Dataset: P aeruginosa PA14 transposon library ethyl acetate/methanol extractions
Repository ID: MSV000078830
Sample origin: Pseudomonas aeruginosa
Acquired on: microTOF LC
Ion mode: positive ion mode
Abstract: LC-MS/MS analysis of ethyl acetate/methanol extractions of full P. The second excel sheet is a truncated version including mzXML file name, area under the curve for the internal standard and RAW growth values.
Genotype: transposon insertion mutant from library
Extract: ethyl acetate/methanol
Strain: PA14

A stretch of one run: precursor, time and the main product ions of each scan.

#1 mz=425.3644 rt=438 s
[425.3611, 100%] [423.3323, 23%] [407.3073, 4%] [189.0758, 4%].

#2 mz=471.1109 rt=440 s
[469.4279, 4%] [468.4500, 16%] [412.3747, 5%] [370.3675, 10%] [369.3584, 12%] [368.3573, 100%] [342.2076, 4%] [333.0839, 5%] [329.3264, 5%] [328.3202, 9%] [312.3070, 15%] [311.2954, 35%] [286.0367, 16%] [268.0163, 5%] [267.1197, 5%] [230.1972, 5%] [172.1181, 47%] [130.0062, 5%] [116.0523, 19%].

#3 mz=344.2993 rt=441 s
[344.2996, 100%] [342.2480, 1%] [341.3003, 1%] [330.2875, 6%] [329.2734, 7%] [328.2668, 18%] [316.2369, 1%] [315.2968, 3%] [314.2487, 5%] [314.0417, 1%] [299.1432, 2%] [288.2637, 2%] [287.2257, 2%] [245.1801, 2%] [244.1707, 2%] [232.1548, 2%] [231.1653, 2%] [230.1621, 2%] [226.1534, 3%] [217.1482, 2%] [215.1054, 2%] [202.1260, 3%] [191.8038, 3%] [189.1296, 2%] [176.0656, 1%] [175.0690, 2%] [174.0836, 2%] [122.0924, 1%].

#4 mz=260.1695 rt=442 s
[260.1675, 100%] [258.1504, 4%] [200.0730, 2%] [188.0736, 8%] [187.0949, 2%] [186.0615, 5%] [177.0816, 2%] [176.0704, 6%] [175.0641, 45%] [173.0840, 2%] [172.0750, 1%] [162.0500, 2%] [159.0769, 2%] [158.0702, 2%] [151.9049, 2%] [147.0656, 19%] [146.0623, 8%] [144.0816, 1%] [143.0582, 2%] [133.0512, 2%] [130.0641, 2%] [115.9937, 2%].

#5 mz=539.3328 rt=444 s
[537.3887, 10%] [508.7646, 5%] [499.2877, 9%] [498.2863, 42%] [497.2767, 100%] [494.3899, 5%] [441.2259, 9%] [439.3383, 4%] [337.1645, 4%] [323.1629, 7%] [293.2167, 6%] [289.7670, 5%] [286.1780, 4%] [258.1409, 4%].

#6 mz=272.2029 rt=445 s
[270.3142, 12%] [270.1867, 68%] [202.0878, 21%] [200.0632, 17%] [189.0751, 19%] [188.0598, 23%] [186.0818, 15%] [185.0830, 60%] [184.0750, 77%] [175.0605, 32%] [173.0909, 16%] [172.0768, 100%] [168.0794, 14%] [160.0708, 58%] [159.0677, 96%] [147.0643, 35%] [145.0461, 18%] [136.0028, 12%].

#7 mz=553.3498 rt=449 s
[551.6326, 35%] [551.4771, 8%] [550.6237, 86%] [499.2757, 6%] [498.2753, 64%] [497.2739, 100%] [442.2069, 5%] [441.2193, 22%] [429.3212, 7%] [368.3536, 8%] [309.1209, 11%] [298.3632, 7%] [260.1718, 6%] [107.9672, 8%] [80.9472, 7%].

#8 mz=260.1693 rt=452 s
[260.1654, 100%] [258.1457, 5%] [245.0986, 3%] [230.0880, 2%] [215.1402, 3%] [190.0839, 3%] [189.0747, 9%] [188.0709, 19%] [187.0612, 5%] [186.0590, 8%] [184.0687, 6%] [176.0684, 9%] [175.0629, 59%] [174.0736, 3%] [159.0600, 3%] [147.0669, 23%] [146.0596, 10%] [144.0801, 3%] [132.0695, 4%] [130.0628, 2%].

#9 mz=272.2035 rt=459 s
[270.1830, 91%] [230.1171, 16%] [212.0939, 21%] [198.0879, 21%] [188.1125, 16%] [186.0815, 20%] [185.0837, 51%] [184.0762, 75%] [175.0616, 19%] [173.0709, 14%] [172.0754, 100%] [162.0522, 20%] [160.0745, 19%] [159.0688, 76%] [146.0609, 13%] [128.0570, 14%] [118.0611, 12%].

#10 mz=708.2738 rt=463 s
[685.2501, 8%] [671.2167, 5%] [670.2390, 14%] [669.2350, 45%] [668.2409, 30%] [667.7334, 3%] [667.2350, 100%] [653.1995, 3%] [652.2047, 3%] [651.2053, 15%] [595.1276, 4%] [461.0648, 5%] [435.1142, 4%] [433.1136, 5%] [417.1066, 4%] [415.1043, 3%] [399.0677, 3%] [385.0842, 3%] [383.0808, 13%] [361.0605, 3%] [333.0628, 11%] [317.0335, 6%] [299.0266, 4%] [279.1083, 3%].

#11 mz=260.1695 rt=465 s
[258.1467, 22%] [232.1719, 8%] [216.1047, 7%] [202.0907, 15%] [200.1079, 7%] [196.0714, 8%] [192.0667, 7%] [189.0751, 5%] [188.0708, 48%] [186.0559, 21%] [176.0656, 22%] [175.0629, 100%] [172.0729, 7%] [162.0606, 6%] [160.0706, 7%] [159.0672, 12%] [158.0609, 7%] [147.0663, 31%] [146.0608, 10%] [133.0458, 7%] [132.0771, 7%] [119.0676, 8%].

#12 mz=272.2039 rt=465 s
[270.1898, 74%] [256.1172, 15%] [202.0878, 21%] [187.0646, 19%] [186.0615, 24%] [185.0897, 14%] [184.0739, 100%] [182.0941, 15%] [175.0588, 30%] [173.0742, 14%] [172.0758, 67%] [168.0794, 20%] [160.0626, 31%] [159.0693, 86%] [146.0611, 15%].
